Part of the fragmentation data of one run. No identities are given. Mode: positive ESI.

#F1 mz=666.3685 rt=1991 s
213.163 ... 2
215.143 ... 4
223.052 ... 6
241.195 ... 1
243.175 ... 1
271.205 ... 8
279.114 ... 11
335.177 ... 10
377.091 ... 1
433.154 ... 9
453.122 ... 11
509.185 ... 43
565.247 ... 12
621.310 ... 100

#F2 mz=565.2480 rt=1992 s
215.174 ... 2
216.167 ... 3
241.212 ... 2
242.199 ... 3
271.185 ... 4
272.213 ... 8
279.088 ... 3
280.085 ... 4
335.168 ... 8
336.180 ... 14
377.141 ... 1
453.215 ... 3
454.169 ... 6
509.261 ... 20
510.206 ... 100
510.999 ... 1

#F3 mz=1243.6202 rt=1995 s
433.144 ... 2
434.117 ... 2
509.179 ... 7
510.276 ... 2
564.392 ... 2
566.262 ... 4
621.389 ... 69
622.353 ... 100
623.366 ... 73
624.179 ... 4
900.952 ... 1
996.539 ... 1
1124.828 ... 2
1149.946 ... 1
1164.504 ... 3
1186.536 ... 3
1225.090 ... 4
1225.983 ... 2

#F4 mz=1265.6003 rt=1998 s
643.340 ... 67
644.368 ... 100
645.347 ... 73
646.788 ... 5
804.732 ... 1
1107.427 ... 4
1259.479 ... 1

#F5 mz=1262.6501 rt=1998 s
339.291 ... 8
615.968 ... 8
847.975 ... 8
866.620 ... 7
877.727 ... 11
951.162 ... 100
951.891 ... 22
953.080 ... 55
971.480 ... 21
1016.221 ... 11
1086.546 ... 18
1090.956 ... 12
1134.769 ... 4
1193.074 ... 12
1238.761 ... 8
1244.161 ... 28

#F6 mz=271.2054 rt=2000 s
116.951 ... 1
121.057 ... 2
141.144 ... 2
143.115 ... 1
145.015 ... 2
151.116 ... 1
159.014 ... 38
173.135 ... 7
211.191 ... 1
212.999 ... 7
215.134 ... 100

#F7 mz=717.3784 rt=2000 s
315.269 ... 22
563.334 ... 11
592.442 ... 55
677.330 ... 30
694.198 ... 38
699.225 ... 13
700.559 ... 57
701.295 ... 17
703.375 ... 100

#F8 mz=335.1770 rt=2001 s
159.093 ... 4
196.979 ... 2
199.182 ... 2
205.111 ... 3
213.172 ... 8
215.151 ... 9
223.113 ... 31
243.203 ... 39
249.021 ... 2
255.215 ... 2
271.197 ... 54
277.224 ... 14
279.104 ... 100
280.103 ... 2
281.151 ... 5
283.194 ... 2
305.227 ... 5
317.104 ... 3

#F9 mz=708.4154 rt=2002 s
120.916 ... 5
145.958 ... 6
162.208 ... 5
184.073 ... 100
185.075 ... 11
280.288 ... 8
290.816 ... 5
321.192 ... 6
375.124 ... 5
509.181 ... 9
565.220 ... 8
603.474 ... 5
621.310 ... 31
623.099 ... 5

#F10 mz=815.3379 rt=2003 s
291.360 ... 18
309.331 ... 20
320.392 ... 15
524.909 ... 29
567.290 ... 100
717.820 ... 70
724.367 ... 38
757.562 ... 60
797.401 ... 44

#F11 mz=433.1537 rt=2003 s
187.005 ... 1
189.088 ... 1
193.058 ... 1
205.125 ... 2
215.071 ... 19
222.980 ... 9
244.943 ... 10
250.168 ... 2
279.102 ... 26
313.060 ... 3
320.987 ... 30
322.006 ... 2
335.272 ... 3
376.219 ... 3
377.094 ... 100
378.038 ... 5
379.443 ... 2

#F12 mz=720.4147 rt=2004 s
184.045 ... 92
330.166 ... 16
342.006 ... 40
358.873 ... 9
497.758 ... 16
502.725 ... 28
515.253 ... 100
562.443 ... 33
573.390 ... 35
591.268 ... 24
621.335 ... 84
648.362 ... 20
660.516 ... 77
662.854 ... 32
665.273 ... 38
683.973 ... 12

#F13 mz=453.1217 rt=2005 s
222.996 ... 23
241.003 ... 2
279.048 ... 6
297.143 ... 1
397.020 ... 100
397.891 ... 3

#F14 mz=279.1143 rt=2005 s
142.993 ... 1
159.190 ... 3
171.089 ... 2
184.999 ... 2
193.101 ... 9
197.154 ... 6
199.185 ... 9
205.013 ... 15
215.155 ... 11
221.029 ... 2
223.072 ... 100
225.042 ... 4
227.182 ... 5
261.119 ... 1
262.050 ... 3

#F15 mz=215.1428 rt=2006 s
131.084 ... 11
141.120 ... 5
145.116 ... 5
155.037 ... 7
159.097 ... 100
187.205 ... 25
197.094 ... 19

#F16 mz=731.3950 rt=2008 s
478.416 ... 18
536.805 ... 10
645.800 ... 100
717.261 ... 10
722.309 ... 99
726.241 ... 39

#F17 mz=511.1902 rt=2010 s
223.085 ... 6
224.028 ... 7
225.110 ... 4
279.162 ... 3
280.142 ... 6
281.138 ... 3
298.200 ... 1
398.159 ... 2
399.175 ... 2
453.201 ... 3
454.143 ... 27
455.158 ... 100

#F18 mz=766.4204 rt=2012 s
348.936 ... 23
392.353 ... 100
517.848 ... 33
548.925 ... 72
568.680 ... 45
661.305 ... 22
665.115 ... 40
686.122 ... 78
738.292 ... 57

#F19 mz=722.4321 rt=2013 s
277.284 ... 3
279.106 ... 3
384.428 ... 8
478.583 ... 4
517.124 ... 29
553.301 ... 3
589.338 ... 8
598.524 ... 5
611.386 ... 5
659.390 ... 6
660.376 ... 14
694.580 ... 5
704.324 ... 5
705.440 ... 9
706.138 ... 4
708.113 ... 4
717.097 ... 3
722.435 ... 100

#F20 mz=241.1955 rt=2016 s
179.054 ... 24
199.105 ... 73
223.008 ... 100

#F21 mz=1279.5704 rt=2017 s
276.332 ... 5
436.700 ... 6
504.482 ... 13
600.082 ... 6
643.313 ... 100
659.431 ... 27
848.397 ... 6
937.001 ... 9
981.670 ... 21
1027.388 ... 8
1036.062 ... 14
1093.918 ... 9
1133.483 ... 24
1221.753 ... 17
1234.533 ... 24
1238.181 ... 43
1241.086 ... 21

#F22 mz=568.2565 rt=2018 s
216.104 ... 12
241.206 ... 7
242.049 ... 6
243.169 ... 6
272.331 ... 7
273.268 ... 4
281.110 ... 8
335.273 ... 8
336.327 ... 6
337.321 ... 10
338.162 ... 4
380.373 ... 7
455.220 ... 7
456.181 ... 4
511.237 ... 30
512.258 ... 100
531.528 ... 3
564.302 ... 3

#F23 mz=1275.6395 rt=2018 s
273.200 ... 24
565.429 ... 13
637.232 ... 24
639.755 ... 14
964.564 ... 99
965.787 ... 100
1003.239 ... 22
1063.167 ... 32
1081.660 ... 32
1085.775 ... 31
1120.207 ... 42
1127.897 ... 18
1225.495 ... 16
1229.254 ... 20
1230.153 ... 31
1253.687 ... 37
1256.938 ... 41
1259.837 ... 26

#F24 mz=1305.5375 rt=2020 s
629.167 ... 2
668.203 ... 1
669.199 ... 4
683.231 ... 16
684.234 ... 26
685.230 ... 100
1305.533 ... 3

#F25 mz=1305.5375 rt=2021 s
667.300 ... 1
668.354 ... 1
669.241 ... 4
683.291 ... 20
684.274 ... 30
685.234 ... 100
686.180 ... 2
1037.527 ... 1

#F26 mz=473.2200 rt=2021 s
117.010 ... 1
147.020 ... 3
165.031 ... 4
210.991 ... 1
229.002 ... 2
305.033 ... 2
305.130 ... 4
361.092 ... 4
361.193 ... 100
417.158 ... 29
417.255 ... 76
473.221 ... 25

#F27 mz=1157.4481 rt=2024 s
101.038 ... 1
164.806 ... 1
271.126 ... 2
334.762 ... 1
453.097 ... 3
479.082 ... 2
481.078 ... 7
509.165 ... 2
683.230 ... 9
684.233 ... 19
685.230 ... 100
718.428 ... 1
860.919 ... 2
1044.320 ... 2
1054.266 ... 1
1101.380 ... 28

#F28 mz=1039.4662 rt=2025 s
605.567 ... 30
610.524 ... 22
622.425 ... 21
643.469 ... 48
661.135 ... 20
741.133 ... 33
773.537 ... 20
909.576 ... 20
952.558 ... 27
954.586 ... 30
978.067 ... 23
996.801 ... 30
1003.424 ... 87
1009.582 ... 38
1021.258 ... 100
1022.762 ... 21
1024.262 ... 27
1030.368 ... 30

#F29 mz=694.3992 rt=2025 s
101.915 ... 2
108.925 ... 2
184.073 ... 100
185.076 ... 8
186.077 ... 3
224.180 ... 2
271.204 ... 2
279.116 ... 2
353.189 ... 5
354.192 ... 4
375.125 ... 2
509.183 ... 10
549.360 ... 2
565.236 ... 4
581.193 ... 2
621.312 ... 15
638.347 ... 7
694.396 ... 2

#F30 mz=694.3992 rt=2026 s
184.006 ... 13
311.935 ... 8
437.504 ... 8
490.145 ... 19
505.539 ... 10
506.377 ... 13
514.950 ... 10
532.304 ... 13
548.515 ... 9
553.604 ... 11
621.487 ... 47
635.039 ... 21
638.441 ... 100
650.824 ... 12
676.845 ... 33
677.698 ... 8
678.537 ... 7
682.780 ... 10

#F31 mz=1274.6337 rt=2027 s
510.422 ... 27
565.426 ... 27
682.163 ... 32
917.469 ... 33
972.702 ... 27
1069.878 ... 29
1163.354 ... 36
1164.373 ... 38
1195.640 ... 29
1219.934 ... 28
1230.395 ... 37
1245.348 ... 30
1247.688 ... 100
1252.214 ... 53
1253.329 ... 29
1255.545 ... 38
1256.937 ... 32
1266.225 ... 33

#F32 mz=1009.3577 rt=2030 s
896.343 ... 4
897.288 ... 20
951.443 ... 2
952.372 ... 21
953.317 ... 100
954.276 ... 3

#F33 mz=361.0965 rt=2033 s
146.973 ... 4
149.111 ... 1
165.050 ... 5
210.953 ... 3
216.203 ... 1
223.102 ... 3
229.007 ... 2
241.109 ... 1
249.049 ... 4
279.128 ... 2
299.319 ... 2
305.076 ... 100
306.094 ... 3
331.149 ... 2
343.342 ... 2

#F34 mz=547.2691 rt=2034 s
177.051 ... 6
219.035 ... 8
237.186 ... 8
245.179 ... 4
265.263 ... 10
287.194 ... 6
292.090 ... 4
311.287 ... 13
319.295 ... 6
339.222 ... 10
435.357 ... 4
472.547 ... 5
491.201 ... 10
505.308 ... 6
511.579 ... 11
528.439 ... 4
529.367 ... 16
547.271 ... 100

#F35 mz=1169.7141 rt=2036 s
677.265 ... 11
716.621 ... 13
737.526 ... 10
742.618 ... 14
812.557 ... 13
830.781 ... 11
959.994 ... 25
969.202 ... 17
1007.297 ... 11
1033.555 ... 19
1072.874 ... 15
1073.488 ... 11
1103.684 ... 11
1125.710 ... 14
1133.651 ... 19
1138.269 ... 12
1151.782 ... 100
1160.415 ... 12

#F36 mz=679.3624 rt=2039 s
165.092 ... 22
183.991 ... 28
323.338 ... 11
378.200 ... 7
409.995 ... 15
439.152 ... 8
493.107 ... 9
511.302 ... 12
549.090 ... 15
594.736 ... 9
619.102 ... 9
621.278 ... 26
623.334 ... 22
635.360 ... 9
651.635 ... 18
661.435 ... 100
662.388 ... 22
669.795 ... 22

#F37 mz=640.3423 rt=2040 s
283.280 ... 3
327.347 ... 6
343.204 ... 3
453.214 ... 6
497.047 ... 5
576.461 ... 5
581.218 ... 8
582.869 ... 7
584.264 ... 43
590.506 ... 10
594.770 ... 4
597.685 ... 9
599.378 ... 5
613.249 ... 12
622.383 ... 5
623.384 ... 6
638.166 ... 5
640.347 ... 100

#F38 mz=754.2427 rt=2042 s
187.778 ... 11
496.800 ... 14
571.411 ... 17
599.581 ... 21
655.581 ... 25
669.159 ... 11
679.560 ... 56
693.326 ... 11
694.385 ... 27
695.462 ... 79
697.432 ... 20
698.433 ... 14
710.393 ... 34
712.176 ... 11
718.556 ... 15
735.618 ... 100
736.607 ... 69
738.451 ... 15

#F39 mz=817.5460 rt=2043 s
120.966 ... 18
163.111 ... 15
184.073 ... 100
185.077 ... 12
219.174 ... 83
283.017 ... 7
339.289 ... 13
349.797 ... 5
359.256 ... 9
361.266 ... 7
381.238 ... 16
413.955 ... 4
457.233 ... 6
459.245 ... 10
479.214 ... 12
481.230 ... 11
509.161 ... 5
705.327 ... 5

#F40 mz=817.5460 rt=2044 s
219.233 ... 6
283.074 ... 3
381.279 ... 3
431.309 ... 3
457.331 ... 12
459.290 ... 17
461.269 ... 3
479.313 ... 28
481.313 ... 18
507.418 ... 6
575.731 ... 7
576.339 ... 46
632.290 ... 100
688.430 ... 21
758.468 ... 7
761.332 ... 2
799.588 ... 16
800.291 ... 4

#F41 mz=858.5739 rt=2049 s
184.104 ... 64
502.195 ... 13
504.133 ... 19
598.202 ... 25
622.443 ... 18
640.313 ... 15
673.687 ... 26
756.885 ... 20
771.594 ... 29
783.229 ... 17
784.436 ... 12
798.644 ... 14
799.664 ... 26
800.969 ... 12
813.101 ... 9
826.469 ... 10
840.556 ... 100
841.681 ... 46

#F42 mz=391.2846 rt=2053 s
113.050 ... 25
125.035 ... 2
149.014 ... 86
167.006 ... 18
191.167 ... 3
251.130 ... 5
261.068 ... 32
279.093 ... 100
317.303 ... 4
333.059 ... 4
335.196 ... 3
346.814 ... 4
355.317 ... 7
356.216 ... 4
359.433 ... 2
363.274 ... 5
368.651 ... 3
373.297 ... 7

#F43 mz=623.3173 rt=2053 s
215.143 ... 2
216.146 ... 2
223.051 ... 3
271.205 ... 3
272.209 ... 5
273.212 ... 4
279.115 ... 3
280.118 ... 3
335.177 ... 2
336.181 ... 3
433.154 ... 4
434.157 ... 13
435.159 ... 12
454.122 ... 3
455.128 ... 2
510.190 ... 4
511.191 ... 7
623.316 ... 100

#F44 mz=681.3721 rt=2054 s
184.157 ... 33
383.279 ... 25
433.466 ... 29
548.190 ... 25
563.415 ... 24
576.179 ... 25
583.048 ... 22
593.208 ... 21
595.969 ... 20
604.947 ... 20
621.287 ... 81
623.326 ... 38
625.980 ... 44
645.493 ... 20
662.871 ... 86
663.650 ... 100
664.523 ... 67
672.694 ... 20

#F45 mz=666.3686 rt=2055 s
245.202 ... 28
300.106 ... 19
380.935 ... 21
459.288 ... 24
494.442 ... 33
534.604 ... 24
542.559 ... 86
550.892 ... 26
566.979 ... 36
568.718 ... 38
569.643 ... 56
581.265 ... 25
621.638 ... 100
622.935 ... 33
623.626 ... 35
634.368 ... 21
648.288 ... 39
648.997 ... 78

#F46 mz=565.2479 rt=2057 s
159.057 ... 1
215.133 ... 2
241.172 ... 3
243.182 ... 2
271.216 ... 10
279.109 ... 3
335.103 ... 16
364.351 ... 2
365.310 ... 3
423.472 ... 2
424.376 ... 12
453.159 ... 8
504.537 ... 2
505.478 ... 2
509.163 ... 100
546.431 ... 7
547.378 ... 46
548.307 ... 5

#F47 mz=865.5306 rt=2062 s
219.133 ... 19
540.823 ... 8
584.369 ... 18
596.381 ... 15
623.448 ... 9
683.271 ... 11
690.406 ... 32
700.531 ... 12
719.551 ... 8
746.489 ... 46
780.530 ... 25
802.566 ... 43
806.681 ... 10
835.577 ... 9
847.469 ... 39
848.755 ... 11
857.022 ... 18
865.537 ... 100

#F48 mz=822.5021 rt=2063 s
386.175 ... 28
604.367 ... 100
605.367 ... 1
763.571 ... 5
766.512 ... 1
804.597 ... 1

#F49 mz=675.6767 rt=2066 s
418.312 ... 17
447.468 ... 19
449.301 ... 27
558.265 ... 20
572.249 ... 35
582.213 ... 26
597.364 ... 18
602.282 ... 16
615.470 ... 34
620.218 ... 21
631.113 ... 33
633.279 ... 26
645.431 ... 95
647.531 ... 29
657.429 ... 100
658.341 ... 47
659.381 ... 25
673.966 ... 16

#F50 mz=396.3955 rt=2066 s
91.867 ... 2
95.086 ... 3
106.879 ... 2
109.101 ... 5
118.108 ... 2
141.071 ... 5
143.085 ... 5
147.020 ... 4
159.080 ... 11
161.931 ... 2
175.015 ... 7
186.020 ... 4
200.038 ... 3
205.041 ... 4
223.051 ... 100
225.025 ... 2
241.062 ... 35
396.394 ... 3

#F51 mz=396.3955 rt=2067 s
149.186 ... 12
168.183 ... 5
205.066 ... 6
223.023 ... 100
223.798 ... 7
241.068 ... 11
242.107 ... 4
265.087 ... 7
272.067 ... 5
277.168 ... 5
284.106 ... 8
303.234 ... 5
336.019 ... 5
338.099 ... 11
347.208 ... 6
352.969 ... 6
378.207 ... 21
379.340 ... 6

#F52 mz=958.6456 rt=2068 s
565.481 ... 4
621.355 ... 100
622.499 ... 3
796.501 ... 4
812.708 ... 4
815.514 ... 3
856.778 ... 5
880.226 ... 5
882.534 ... 3
898.550 ... 3
899.712 ... 4
912.559 ... 6
914.663 ... 3
922.659 ... 5
926.437 ... 3
932.008 ... 4
940.518 ... 16
941.556 ... 8

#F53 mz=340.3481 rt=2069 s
156.141 ... 1
164.138 ... 1
185.170 ... 2
199.111 ... 2
213.214 ... 2
214.203 ... 1
227.165 ... 2
228.154 ... 2
241.189 ... 2
242.229 ... 2
255.191 ... 2
256.286 ... 3
284.303 ... 2
303.304 ... 4
304.265 ... 3
305.268 ... 47
322.345 ... 6
323.302 ... 100

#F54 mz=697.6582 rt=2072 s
264.278 ... 17
329.073 ... 21
360.040 ... 17
518.545 ... 100
536.499 ... 40
551.381 ... 17
556.498 ... 18
599.874 ... 27
612.471 ... 18
622.350 ... 52
636.215 ... 23
637.998 ... 34
651.198 ... 19
653.565 ... 66
655.387 ... 32
679.220 ... 52
679.971 ... 37
680.618 ... 19

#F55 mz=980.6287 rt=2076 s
383.254 ... 38
429.073 ... 18
643.413 ... 56
654.452 ... 17
681.457 ... 21
682.419 ... 29
693.496 ... 21
721.421 ... 29
878.808 ... 23
895.811 ... 32
904.738 ... 16
935.665 ... 16
937.524 ... 16
944.195 ... 22
961.985 ... 27
962.758 ... 100
963.595 ... 25
971.464 ... 21

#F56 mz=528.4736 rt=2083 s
288.241 ... 6
353.090 ... 6
367.315 ... 8
370.253 ... 8
388.131 ... 6
398.111 ... 7
426.352 ... 7
427.296 ... 7
454.216 ... 9
465.058 ... 8
465.970 ... 6
468.195 ... 28
470.495 ... 10
482.445 ... 12
493.163 ... 9
510.231 ... 36
511.415 ... 100
519.712 ... 16

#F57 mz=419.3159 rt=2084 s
85.095 ... 11
99.136 ... 2
113.065 ... 8
127.065 ... 59
141.080 ... 11
148.968 ... 4
261.075 ... 15
274.251 ... 6
275.095 ... 100
279.132 ... 5
289.081 ... 17
293.137 ... 24
307.090 ... 4

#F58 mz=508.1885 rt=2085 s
237.033 ... 28
311.142 ... 5
354.374 ... 16
448.207 ... 1
449.923 ... 5
459.118 ... 100
465.499 ... 1
490.401 ... 51
491.357 ... 2

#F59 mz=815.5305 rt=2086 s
184.065 ... 22
459.137 ... 100
460.170 ... 9
461.202 ... 25
463.258 ... 66
464.229 ... 7
630.438 ... 10
658.450 ... 7
686.380 ... 28
717.629 ... 10
741.560 ... 10
755.251 ... 11
755.985 ... 7
756.651 ... 14
779.151 ... 7
797.564 ... 19
798.478 ... 10
807.151 ... 7

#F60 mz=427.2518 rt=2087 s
110.971 ... 3
128.984 ... 8
165.005 ... 4
178.920 ... 63
194.965 ... 6
246.998 ... 76
260.997 ... 88
263.017 ... 6
269.141 ... 69
279.043 ... 4
287.135 ... 16
329.076 ... 100
343.064 ... 6
345.158 ... 3
347.170 ... 2
367.200 ... 2
409.215 ... 7
411.330 ... 4

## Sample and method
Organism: Homo sapiens
MS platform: LTQ Orbitrap Velos
Preparation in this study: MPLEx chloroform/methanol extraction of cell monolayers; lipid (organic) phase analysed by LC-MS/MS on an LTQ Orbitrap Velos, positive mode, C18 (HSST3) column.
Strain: Calu-3
Method: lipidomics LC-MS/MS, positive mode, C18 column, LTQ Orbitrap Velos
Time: 48 h
Treatment: mock infection
Material: cultured lung cells, lipid extract
Extract: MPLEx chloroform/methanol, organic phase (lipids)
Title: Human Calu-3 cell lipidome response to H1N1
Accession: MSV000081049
